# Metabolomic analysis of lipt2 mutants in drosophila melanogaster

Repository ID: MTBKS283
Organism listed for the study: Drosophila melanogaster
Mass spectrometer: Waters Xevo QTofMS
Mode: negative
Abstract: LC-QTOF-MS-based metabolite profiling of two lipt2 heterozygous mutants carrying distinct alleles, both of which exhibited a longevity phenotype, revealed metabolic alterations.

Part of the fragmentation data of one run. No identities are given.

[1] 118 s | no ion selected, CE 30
{"data": [[59.0116,100],[78.9572,88],[109.2871,12],[111.7128,12],[118.9238,71],[119.6418,12],[124.1776,12],[125.3887,12],[126.9092,25],[127.0009,50],[128.6612,12],[128.9598,25],[131.5102,12],[131.7284,12],[143.5901,12],[147.5215,12],[156.9823,25],[159.3621,12],[164.2976,12],[168.8224,25],[170.8346,25],[172.5246,12],[173.0141,38],[174.9985,25],[177.3377,12],[178.2339,12],[202.9873,38],[217.0064,84],[258.9066,12],[262.7659,12],[273.7826,12],[288.9780,12],[293.0241,12],[293.7730,12],[357.9615,25],[659.4509,25]]}

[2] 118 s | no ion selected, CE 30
{"data": [[59.0154,100],[92.9267,15],[96.9658,38],[102.9546,23],[112.9832,23],[119.0361,15],[127.0054,15],[128.0292,15],[131.6411,8],[133.6710,8],[134.1846,8],[136.2858,8],[140.1016,15],[140.4845,8],[141.6593,8],[147.4136,8],[156.9779,15],[159.2262,8],[160.5971,8],[161.2241,8],[162.6037,8],[167.5644,8],[169.7380,8],[170.8301,15],[173.0200,38],[174.4621,8],[174.9773,15],[175.4684,8],[188.9797,23],[192.9444,15],[204.9887,15],[205.1611,15],[217.0009,15],[233.2550,8],[305.4937,15],[410.2775,15]]}

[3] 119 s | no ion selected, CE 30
{"data": [[59.0150,100],[78.9628,25],[99.0061,17],[102.9270,17],[102.9529,25],[112.9857,33],[118.9219,42],[141.0115,25],[147.6445,8],[149.7629,8],[156.9823,33],[158.4910,8],[164.5579,8],[171.3524,8],[173.0156,33],[175.0047,25],[175.2831,17],[176.3932,8],[176.5955,8],[182.6281,8],[188.6400,8],[189.3374,8],[216.2916,8],[217.0033,25],[218.3853,8],[226.3169,8],[235.6822,8],[321.1467,8],[328.3903,8],[328.8376,8],[333.1290,8],[335.9707,8],[346.9709,8],[356.0165,8],[376.1624,8],[379.9349,8]]}

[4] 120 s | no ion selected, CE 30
{"data": [[59.0211,100],[78.9516,18],[102.9624,12],[107.8273,12],[112.9849,18],[118.9148,12],[126.9982,12],[139.4495,6],[142.3845,6],[142.9710,12],[146.3227,6],[150.2756,6],[151.5372,6],[153.6440,6],[155.2431,6],[156.9933,12],[159.4543,12],[162.4016,6],[162.6201,6],[166.4338,6],[168.2792,6],[168.8389,18],[172.8451,12],[173.0057,35],[174.8347,12],[174.9949,24],[177.5194,12],[180.9740,12],[188.4310,6],[202.9874,12],[217.0080,29],[307.1354,6],[309.1942,6],[312.9968,6],[316.2565,6],[430.8881,18]]}

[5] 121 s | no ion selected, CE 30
{"data": [[59.0143,100],[66.0432,18],[78.9619,36],[85.0318,18],[96.9729,18],[102.9495,18],[112.9862,18],[118.9168,27],[128.0292,18],[130.9509,18],[132.9650,18],[140.6349,9],[141.0117,18],[141.0373,18],[142.3316,9],[150.3532,9],[155.2668,9],[156.9815,45],[159.0142,18],[173.0249,27],[174.9860,27],[175.6786,9],[177.5405,9],[180.8537,18],[181.6098,9],[188.4923,9],[188.9753,18],[190.2635,9],[190.3767,9],[202.6219,9],[202.9836,27],[212.5960,9],[217.0031,73],[248.9747,18],[281.6540,18],[860.9673,18]]}

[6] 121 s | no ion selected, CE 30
{"data": [[59.0143,100],[78.9563,50],[96.9761,25],[102.9495,25],[112.9863,50],[114.9830,25],[118.9148,50],[120.0271,25],[127.2985,12],[129.5328,12],[132.7856,12],[134.5005,12],[136.5227,12],[141.0117,25],[142.4299,12],[151.3733,12],[156.9820,38],[159.0023,25],[165.6985,12],[166.5484,12],[167.3019,12],[168.2629,12],[170.3001,12],[172.5081,12],[180.8759,25],[181.3107,12],[184.6212,12],[203.0009,25],[224.0574,25],[290.0901,25],[290.9773,12],[293.0778,12],[298.9133,12],[308.1134,12],[310.9019,12],[360.9567,25]]}

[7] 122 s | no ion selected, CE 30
{"data": [[59.0094,100],[78.9608,16],[127.0023,11],[132.8733,11],[141.0181,21],[141.6065,5],[142.3845,5],[144.3279,5],[153.6280,5],[156.9695,16],[157.2482,5],[158.2595,5],[159.7867,5],[169.5648,5],[173.0223,26],[174.9737,21],[180.3308,5],[186.7201,5],[187.0108,11],[188.6051,5],[197.6174,5],[200.3899,5],[204.2953,5],[206.5760,5],[217.0163,21],[305.0055,5],[318.9301,11],[334.9943,5],[336.1908,5],[340.3777,5],[340.7052,5],[342.0883,5],[351.9121,5],[368.4332,5],[369.8571,5],[923.6271,11]]}

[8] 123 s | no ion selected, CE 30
{"data": [[59.0131,100],[78.9619,40],[128.0219,40],[129.0246,60],[137.3760,20],[137.4726,20],[141.5612,20],[142.2107,20],[150.2989,20],[150.6799,20],[156.5178,20],[156.9823,40],[160.6772,20],[160.9548,40],[162.4098,20],[162.4583,20],[167.3264,20],[169.2593,20],[173.0125,60],[173.5756,20],[174.9873,100],[188.9715,60],[202.9874,40],[214.3659,20],[217.0101,40],[224.6504,20],[305.8367,20],[305.9139,20],[305.9909,20],[317.9392,20],[321.9199,20],[328.9085,20],[332.7021,20],[332.9667,20],[376.0999,40],[404.9821,40]]}

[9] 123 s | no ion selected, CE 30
{"data": [[59.0159,100],[78.9579,35],[96.9729,12],[112.9780,19],[141.0036,12],[155.2828,6],[156.7397,6],[157.7016,6],[159.6424,6],[161.5545,6],[166.2948,6],[172.9956,19],[173.3999,6],[174.9985,12],[178.8776,12],[188.4396,6],[191.3753,6],[201.2798,6],[202.9836,19],[205.4841,6],[208.6129,6],[209.9931,12],[214.5144,6],[217.0100,44],[217.3237,12],[219.5300,6],[304.9937,12],[368.2383,6],[370.0520,6],[386.9628,6],[387.9112,6],[395.1484,6],[404.8361,6],[414.0471,6],[426.9437,6],[429.0010,6]]}

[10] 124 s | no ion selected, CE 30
{"data": [[59.0151,100],[78.9619,33],[112.9862,17],[118.9148,17],[127.0011,42],[141.0261,17],[142.9655,25],[153.6360,8],[156.9860,17],[158.7626,8],[159.5143,8],[161.3772,8],[164.3220,8],[166.7366,8],[168.1723,17],[174.2445,8],[174.4535,8],[174.5121,8],[175.7541,8],[179.0468,17],[179.6161,8],[189.4506,8],[200.4884,8],[202.9765,25],[215.6391,8],[216.9991,33],[217.9968,17],[218.4324,8],[307.7572,8],[317.8955,8],[318.9680,8],[319.8412,8],[326.2000,8],[326.3940,8],[330.0019,8],[376.0924,17]]}

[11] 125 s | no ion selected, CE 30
{"data": [[59.0120,100],[78.9547,25],[102.9207,17],[102.9560,25],[112.9895,17],[118.9213,42],[132.3695,8],[137.6213,8],[139.6068,8],[141.4783,8],[142.7328,8],[143.9204,17],[148.4855,8],[152.4440,8],[153.3846,8],[156.6921,8],[156.9821,25],[157.4391,8],[158.9739,17],[159.7704,8],[160.9834,17],[162.9113,17],[162.9803,17],[163.7862,8],[165.2665,8],[170.3170,8],[172.2420,8],[174.9985,50],[188.9713,18],[189.0063,17],[196.8073,17],[198.9702,17],[202.9788,17],[217.0069,33],[219.0047,17],[359.0066,17]]}

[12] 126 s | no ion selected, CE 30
{"data": [[59.0155,100],[78.9618,25],[96.9604,25],[118.9062,25],[127.0023,17],[141.0182,25],[145.4190,8],[151.2329,8],[151.3657,17],[151.5451,8],[152.3186,8],[165.0223,17],[167.7779,8],[168.4848,8],[170.8346,17],[171.3028,8],[174.9876,33],[179.3445,8],[180.8468,17],[185.6049,8],[188.9668,17],[196.3717,8],[199.5827,8],[205.4922,8],[217.0050,25],[218.4034,8],[221.4501,8],[299.1983,8],[304.9395,8],[304.9940,8],[309.1829,8],[326.6581,8],[327.7690,8],[331.8352,8],[501.9882,17],[653.8775,17]]}

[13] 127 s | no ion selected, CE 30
{"data": [[59.0141,100],[78.9592,13],[86.9365,13],[102.9242,13],[112.9877,20],[118.9209,33],[127.0024,20],[130.5450,7],[141.6743,7],[142.2561,7],[142.5361,13],[149.3676,7],[156.9860,13],[158.9425,13],[161.4013,7],[167.4168,7],[169.7796,7],[173.0121,13],[175.2502,7],[177.2786,7],[187.5793,7],[190.5693,7],[196.3535,7],[209.9290,13],[217.0060,33],[217.3278,7],[228.6400,7],[237.2419,13],[262.9153,13],[327.1049,7],[328.9205,7],[334.8453,7],[336.0867,7],[337.0638,7],[342.9214,7],[361.0095,7]]}

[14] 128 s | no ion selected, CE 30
{"data": [[59.0153,100],[78.9547,20],[96.9606,13],[102.9589,20],[121.6264,7],[123.8106,7],[125.3745,7],[127.0054,13],[129.5978,7],[130.2626,7],[130.3278,7],[135.6279,7],[138.2914,7],[139.4645,7],[141.0222,13],[146.4991,7],[150.2290,7],[154.9031,13],[157.6619,7],[158.4829,7],[159.7785,7],[173.0083,13],[173.7512,7],[188.9647,20],[202.9835,13],[217.0077,40],[251.9953,13],[314.0179,7],[316.9116,7],[326.1650,7],[335.3882,7],[344.0129,7],[346.6638,7],[346.9649,13],[351.8768,7],[465.0158,13]]}

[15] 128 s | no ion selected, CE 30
{"data": [[59.0135,100],[112.9862,20],[126.7198,10],[129.9770,20],[133.4439,10],[135.5246,10],[153.4553,10],[162.4501,10],[166.3439,10],[167.5481,10],[170.8177,20],[171.4524,10],[172.3580,10],[172.7497,10],[174.9949,40],[179.4208,20],[185.7515,10],[188.9511,30],[204.6849,10],[207.4515,10],[211.6547,10],[217.0074,30],[245.9528,10],[261.1866,10],[262.8584,10],[271.8355,10],[273.9820,10],[276.7815,10],[282.0484,10],[290.9869,10],[298.1679,10],[299.6812,10],[309.8184,10],[339.8857,20],[363.2188,20],[367.8956,10]]}

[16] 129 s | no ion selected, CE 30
{"data": [[59.0144,100],[78.9622,48],[96.9666,44],[112.9999,22],[118.9150,33],[126.9942,22],[139.4496,11],[141.0182,33],[141.7800,11],[142.5208,11],[144.5641,11],[145.4420,11],[146.9557,22],[148.6942,11],[150.3766,11],[156.9979,22],[163.5834,11],[167.2856,11],[170.9545,22],[173.3920,11],[180.8841,22],[182.8572,33],[192.7373,11],[193.4599,11],[195.3865,11],[198.6882,11],[202.9928,44],[205.4477,11],[217.0095,56],[345.0127,11],[357.3578,11],[363.0840,11],[366.9491,11],[376.9632,11],[383.9490,11],[389.2584,11]]}

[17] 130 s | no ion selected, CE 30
{"data": [[59.0135,100],[60.0228,12],[78.9563,12],[87.0075,12],[96.9698,12],[102.9272,12],[112.9833,29],[118.9113,12],[119.0254,12],[127.9040,12],[128.0256,12],[137.0566,12],[140.4845,6],[143.0021,12],[144.3279,6],[147.2366,6],[153.2198,6],[154.5410,6],[155.6781,6],[156.9807,24],[159.0143,12],[172.3750,6],[172.6328,6],[174.9943,12],[179.0475,12],[180.9825,12],[182.7224,6],[193.4680,6],[197.2882,6],[202.9827,12],[217.0062,53],[222.6216,6],[237.3686,6],[251.4728,6],[252.3472,6],[421.0659,12]]}

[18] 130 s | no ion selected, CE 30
{"data": [[59.0155,100],[78.9587,27],[96.9696,20],[111.0142,13],[112.9849,20],[118.9217,13],[120.0201,13],[127.6167,13],[129.9734,13],[158.9942,20],[160.9308,13],[168.8429,13],[171.8550,13],[173.0207,13],[174.9985,13],[175.6535,7],[176.4271,7],[198.2953,7],[202.9835,13],[203.6161,7],[204.4487,7],[210.4297,7],[216.9962,13],[221.2899,7],[229.3792,7],[239.7196,7],[242.9446,13],[244.3643,7],[246.5899,7],[268.4387,7],[272.6411,7],[294.6100,7],[318.1307,7],[319.9102,7],[326.8522,7],[421.0703,20]]}

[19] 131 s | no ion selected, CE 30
{"data": [[59.0156,100],[59.2274,14],[78.9579,21],[86.9221,14],[87.0146,21],[100.0374,14],[120.2598,7],[120.5729,7],[134.1920,7],[145.5797,7],[146.5680,7],[148.7252,7],[154.4307,7],[156.9844,27],[158.7464,7],[174.5121,7],[174.9966,43],[175.2247,14],[176.9286,14],[179.3781,7],[183.5977,7],[183.6491,7],[187.6660,7],[194.9438,14],[195.3428,7],[216.9953,21],[304.9940,7],[321.0330,7],[322.1009,7],[324.8274,7],[326.9109,7],[327.3694,7],[334.2876,7],[342.9551,7],[352.8881,7],[354.4028,7]]}

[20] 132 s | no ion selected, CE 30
{"data": [[59.0149,100],[78.9628,65],[96.9675,50],[102.9611,37],[114.0229,19],[118.9247,19],[141.0111,19],[144.9813,28],[156.9860,19],[157.3913,9],[159.4663,9],[159.5783,9],[166.7451,9],[171.6847,9],[171.7678,9],[173.0070,37],[174.3368,9],[174.9827,37],[175.3005,9],[175.4346,9],[180.8651,28],[181.5929,9],[182.4054,9],[188.9713,19],[197.3056,9],[201.6389,9],[202.9836,28],[207.7437,9],[217.0134,46],[221.5252,9],[312.3016,9],[313.0086,9],[318.7878,9],[324.8511,9],[328.0575,9],[421.0663,28]]}

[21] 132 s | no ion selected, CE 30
{"data": [[59.0147,100],[60.0228,17],[78.9563,33],[86.0639,17],[87.0192,17],[96.9666,17],[112.9918,33],[136.3820,8],[143.5748,8],[144.6708,8],[146.9675,17],[147.2136,8],[149.6930,8],[151.4748,8],[152.3266,8],[156.9739,33],[160.4203,8],[161.4095,8],[164.3220,8],[165.3071,8],[166.0456,17],[170.4409,8],[174.9709,25],[185.1039,17],[186.6167,8],[202.9981,40],[216.9942,58],[218.9055,17],[248.3947,8],[255.6922,8],[280.9892,17],[293.0354,8],[296.1463,8],[300.2753,8],[421.0573,25],[642.0702,17]]}

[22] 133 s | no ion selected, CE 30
{"data": [[59.0172,100],[78.9631,25],[89.0235,17],[112.9895,17],[114.9855,25],[118.9148,33],[119.0254,17],[140.4922,8],[141.0184,17],[141.6140,8],[142.9677,17],[143.2559,8],[144.9753,17],[147.4522,8],[156.9881,39],[157.6538,8],[158.3714,8],[170.8383,17],[173.6426,8],[174.9859,17],[175.6282,8],[176.2335,8],[176.5198,8],[178.2339,8],[180.6028,8],[183.3141,8],[186.6338,8],[202.9866,42],[217.0102,17],[218.6098,8],[347.9740,8],[348.3909,8],[348.8039,8],[350.9616,8],[361.6852,8],[421.0644,33]]}

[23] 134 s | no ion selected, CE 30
{"data": [[59.0218,100],[78.9588,70],[87.0044,17],[102.9560,26],[118.9227,35],[144.9798,17],[148.3157,9],[152.6476,9],[156.9863,26],[158.6506,9],[173.0165,17],[173.5591,9],[175.0027,17],[175.6282,9],[177.4394,9],[181.8663,17],[193.4861,9],[195.4483,9],[196.5495,9],[206.3023,9],[207.2962,9],[212.4116,9],[216.9924,35],[222.5083,9],[223.6629,9],[231.6411,9],[322.3063,9],[327.9311,9],[334.7622,9],[334.9836,9],[339.8281,9],[343.9322,9],[349.3590,9],[349.7887,9],[421.0794,26],[852.0936,17]]}

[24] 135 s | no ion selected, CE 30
{"data": [[59.0165,100],[78.9610,43],[96.9637,29],[102.9139,29],[112.9910,43],[118.9254,100],[121.7383,14],[122.2635,14],[126.9983,29],[128.2875,14],[129.2083,14],[139.0418,29],[140.9997,43],[142.1955,14],[142.9639,29],[146.9675,29],[147.6139,14],[150.3299,14],[153.5889,14],[156.9865,29],[173.0022,57],[174.9653,29],[175.0150,29],[178.4625,14],[182.6968,14],[186.3049,14],[188.3966,14],[202.9788,29],[206.5843,14],[211.3969,14],[216.5149,14],[217.0006,29],[323.0127,14],[360.9504,29],[454.8331,29],[811.8734,29]]}

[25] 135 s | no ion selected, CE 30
{"data": [[59.0145,100],[78.9554,64],[96.9683,52],[114.0537,26],[118.9141,52],[119.0287,26],[126.6805,26],[127.0018,26],[127.7711,13],[129.2805,13],[130.4726,13],[130.9654,26],[132.7783,13],[133.8103,13],[134.8797,26],[136.6635,13],[140.7251,13],[143.4838,13],[144.7395,13],[156.9713,52],[158.0004,26],[160.3802,13],[167.7371,13],[168.0485,26],[173.0162,26],[174.3617,13],[178.8733,26],[184.1088,26],[187.6312,13],[202.9874,26],[205.7468,13],[216.9956,64],[254.1129,26],[356.1731,13],[360.9869,13],[370.2094,13]]}

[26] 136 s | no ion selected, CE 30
{"data": [[59.0158,100],[78.9573,29],[81.0433,12],[96.9653,18],[97.9776,12],[102.9495,12],[112.9896,12],[115.0000,12],[118.9351,19],[118.9671,12],[129.6411,6],[130.4798,6],[141.0222,12],[152.5612,6],[153.7932,6],[158.5149,6],[160.9834,12],[161.6835,6],[164.4848,6],[164.7613,6],[168.8389,12],[173.0179,24],[175.0027,12],[176.4861,6],[179.2680,6],[179.3106,6],[183.7092,6],[187.5008,6],[188.4833,6],[192.2890,6],[216.9946,24],[241.0069,12],[322.8987,6],[330.9346,6],[342.8972,6],[344.2478,6]]}

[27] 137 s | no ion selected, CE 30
{"data": [[59.0128,94],[96.9694,69],[110.0776,31],[112.9871,78],[118.9184,94],[122.1654,31],[138.9708,31],[142.3317,16],[144.4726,16],[146.7446,16],[153.4239,16],[153.5732,16],[154.9993,47],[156.9845,100],[173.0162,47],[174.9953,31],[179.0101,31],[181.3451,16],[181.7039,16],[183.3317,16],[187.9528,31],[188.5613,16],[197.5727,16],[202.9694,31],[203.0282,31],[204.4580,16],[205.7468,16],[209.7033,16],[217.0020,62],[222.5838,16],[224.5746,16],[299.0165,31],[307.1241,16],[307.6684,16],[317.2943,16],[317.9392,16]]}

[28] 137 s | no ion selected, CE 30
{"data": [[59.0106,100],[78.9619,100],[87.0045,50],[94.5349,50],[96.9729,50],[102.9677,75],[114.0642,50],[139.0046,50],[141.0148,50],[147.3059,25],[148.8024,25],[154.9870,50],[155.3143,25],[156.9823,100],[158.2996,25],[159.2581,25],[160.2557,50],[160.3560,25],[167.2856,25],[173.0248,50],[173.4585,25],[174.9900,50],[176.4104,25],[181.4049,25],[188.9646,75],[189.5554,25],[190.6826,25],[195.2627,25],[216.9965,100],[255.2258,50],[296.3102,25],[301.9025,25],[303.8329,25],[305.0511,25],[306.9237,25],[327.8734,25]]}

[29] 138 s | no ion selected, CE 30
{"data": [[59.0144,100],[78.9579,21],[96.9696,22],[102.9527,14],[112.9798,14],[116.9629,14],[118.9182,21],[119.0393,14],[126.2634,7],[132.9689,14],[141.0261,14],[149.3830,7],[156.9823,29],[157.0297,14],[162.3454,7],[162.4341,7],[165.2421,7],[165.5764,7],[173.0109,29],[173.4506,7],[174.9926,36],[181.3705,7],[216.6652,7],[217.0029,50],[218.4228,7],[218.5916,7],[230.9707,14],[231.4102,7],[232.6934,7],[239.3370,7],[246.4100,7],[365.1171,7],[367.0565,7],[371.1010,7],[380.9360,7],[880.7349,14]]}

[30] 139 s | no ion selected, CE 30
{"data": [[59.0134,100],[61.9912,18],[78.9639,73],[87.0045,18],[94.9300,27],[102.9191,27],[118.9286,18],[128.0435,18],[130.7841,9],[130.9836,18],[134.4344,9],[136.8529,18],[139.2698,9],[140.3344,9],[143.0511,18],[147.3213,9],[147.7448,9],[150.3456,9],[153.4630,9],[156.9888,36],[166.0063,33],[169.3831,9],[173.0077,36],[175.7376,9],[178.2678,9],[182.4825,9],[188.9753,18],[202.9835,18],[209.4374,9],[213.4294,9],[214.6351,9],[217.0028,43],[300.9337,9],[304.0865,9],[306.0482,9],[314.9280,9]]}

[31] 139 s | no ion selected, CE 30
{"data": [[59.0119,100],[87.0079,44],[96.9796,38],[112.9866,33],[120.0450,22],[121.0259,22],[127.0062,22],[137.3314,11],[141.5009,11],[145.7175,11],[150.4620,11],[150.7188,11],[156.9781,56],[157.6223,11],[160.5730,11],[166.0126,22],[166.4832,11],[168.4272,11],[168.8429,22],[169.2262,11],[172.8289,22],[173.0078,22],[177.2706,11],[179.3701,11],[184.2767,11],[188.7619,11],[191.4981,11],[217.0102,67],[240.9845,33],[278.8632,11],[300.1096,11],[308.8813,11],[312.9508,11],[322.7611,11],[327.7811,11],[397.9823,22]]}

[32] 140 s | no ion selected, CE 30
{"data": [[59.0172,100],[60.9648,20],[78.9649,20],[96.9634,50],[124.9919,20],[128.0364,20],[137.2794,10],[141.0148,20],[142.4981,10],[143.0437,70],[143.3242,10],[144.3507,20],[145.0596,20],[146.7216,10],[147.3906,10],[147.5215,10],[150.4777,10],[154.5489,10],[154.9906,20],[155.3143,10],[155.3777,10],[156.9823,20],[166.0251,20],[166.0987,20],[168.8514,20],[173.0143,30],[174.9790,60],[179.0468,20],[202.9966,20],[210.0849,20],[217.0085,40],[217.2718,20],[254.0675,20],[328.0575,20],[330.0699,20],[430.2435,20]]}

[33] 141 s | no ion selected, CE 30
{"data": [[59.0146,100],[74.0196,14],[78.9593,21],[80.9684,14],[82.0303,14],[86.0252,14],[87.0069,29],[96.9697,14],[112.0462,21],[112.9862,14],[113.0435,14],[128.0355,86],[138.7243,7],[140.1992,7],[141.0117,14],[143.0448,71],[144.4651,7],[144.5106,7],[144.5489,7],[152.4205,7],[154.9985,14],[156.9726,36],[157.9841,14],[158.9102,14],[166.0084,14],[166.0944,14],[173.0121,14],[179.0424,33],[210.0711,14],[217.0054,14],[240.9671,14],[254.0726,14],[272.0935,29],[288.0468,21],[308.4252,14],[328.0752,14]]}

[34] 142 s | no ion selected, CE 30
{"data": [[59.0162,77],[59.2123,15],[61.1530,15],[78.9624,31],[87.0071,62],[101.0763,15],[128.0383,38],[141.0166,23],[143.0437,100],[144.9689,23],[145.0635,15],[160.0110,23],[167.0575,38],[172.8383,23],[176.3601,8],[176.5703,8],[179.0512,15],[179.7437,8],[181.0698,23],[181.5674,8],[183.6491,8],[192.6579,8],[198.7237,8],[202.3602,8],[208.4752,8],[210.0758,15],[211.6916,8],[216.9962,31],[217.6357,8],[272.0862,15],[306.0851,46],[310.0360,15],[328.0341,23],[344.0248,15],[392.0298,15],[739.8852,15]]}

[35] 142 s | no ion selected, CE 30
{"data": [[59.0141,72],[74.0250,24],[78.9564,36],[86.0252,24],[96.9653,36],[99.0601,60],[121.6928,24],[124.0414,48],[127.0536,36],[128.0293,95],[129.0355,24],[132.9790,24],[141.0148,24],[141.0676,24],[143.0476,100],[143.9929,24],[146.0426,24],[149.0539,24],[153.0647,36],[160.0134,36],[179.0529,48],[193.0390,36],[202.9920,36],[210.0874,48],[217.0006,24],[217.0475,24],[221.0538,36],[238.0924,36],[242.0710,24],[254.0847,48],[272.1023,24],[280.0179,24],[306.0940,72],[328.0517,48],[344.0259,60],[354.0687,36]]}

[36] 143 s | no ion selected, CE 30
{"data": [[58.0308,8],[59.0136,36],[74.0196,8],[78.9620,8],[86.0285,8],[86.0639,8],[87.0001,17],[96.9698,8],[99.0583,16],[109.0838,12],[112.0346,8],[112.9829,8],[116.0153,8],[126.0393,8],[127.0092,12],[128.0360,68],[129.0458,8],[143.0475,100],[144.9738,12],[156.9823,16],[160.0030,16],[167.0418,24],[174.9862,12],[177.0255,12],[179.0538,28],[179.9945,8],[217.0009,8],[219.0461,8],[221.0496,16],[238.9296,8],[270.9162,8],[296.0213,8],[298.0486,12],[306.0803,28],[308.0841,12],[328.0639,24]]}

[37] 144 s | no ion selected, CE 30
{"data": [[59.0136,46],[74.0220,14],[87.0076,14],[96.9666,9],[99.0550,35],[111.0571,9],[112.9896,9],[128.0346,69],[137.0307,9],[141.0679,9],[143.0487,100],[144.9760,9],[146.0426,14],[150.0153,9],[153.0825,9],[156.9781,23],[159.9989,18],[167.0455,14],[173.0039,9],[174.9932,17],[179.0556,9],[180.0707,9],[181.0423,9],[182.6914,9],[196.9763,9],[199.0732,9],[210.0936,14],[211.0920,9],[217.0163,18],[220.3807,9],[238.9491,9],[254.0759,18],[272.0945,18],[306.0787,50],[307.0750,9],[328.0648,32]]}

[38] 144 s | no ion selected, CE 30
{"data": [[59.0116,46],[80.9602,13],[87.0549,9],[93.0305,9],[99.0570,17],[109.0651,17],[112.0346,9],[127.0666,9],[128.0334,74],[137.0237,13],[143.0453,100],[145.0620,13],[146.9675,9],[147.0213,9],[153.0589,9],[156.9863,13],[157.9763,9],[159.0083,13],[160.0197,17],[167.0338,13],[173.0076,13],[174.9859,9],[177.0423,13],[179.0333,13],[181.0623,17],[197.0029,9],[202.9827,9],[210.0919,26],[217.0001,22],[219.0345,13],[225.0072,9],[254.0800,13],[272.0808,17],[306.0735,28],[329.0600,13],[354.0531,13]]}

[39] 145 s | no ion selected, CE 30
{"data": [[58.0673,12],[59.0130,47],[74.0278,41],[80.9660,12],[87.0116,18],[87.0547,24],[97.0323,12],[99.0534,24],[112.9829,12],[121.9832,12],[128.0339,76],[135.3767,12],[137.0678,12],[141.0558,12],[143.0479,100],[144.9630,18],[145.0717,12],[146.0355,12],[153.0787,18],[155.0466,18],[156.9865,12],[160.0087,18],[160.8421,12],[167.0558,18],[173.0098,24],[180.0540,12],[181.0508,12],[193.0718,12],[197.0585,18],[210.0988,18],[216.9981,24],[221.0400,12],[272.0844,24],[306.0909,35],[328.0517,35],[354.0474,18]]}

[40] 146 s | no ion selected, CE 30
{"data": [[59.0131,100],[74.0274,14],[78.9563,14],[96.9657,34],[99.0616,20],[100.0498,14],[112.9892,34],[116.0255,14],[122.1793,7],[123.5567,7],[128.0348,61],[128.7475,7],[137.0195,14],[141.0728,27],[143.0426,89],[146.0507,20],[153.0666,14],[166.0925,20],[167.0463,27],[174.9985,14],[179.0418,34],[197.0610,14],[203.0196,14],[210.0752,20],[217.0125,20],[219.0370,14],[221.0546,14],[242.0859,14],[254.0881,14],[272.0880,27],[306.0695,41],[310.0533,14],[328.0544,34],[329.0871,20],[344.0428,14],[389.9092,14]]}
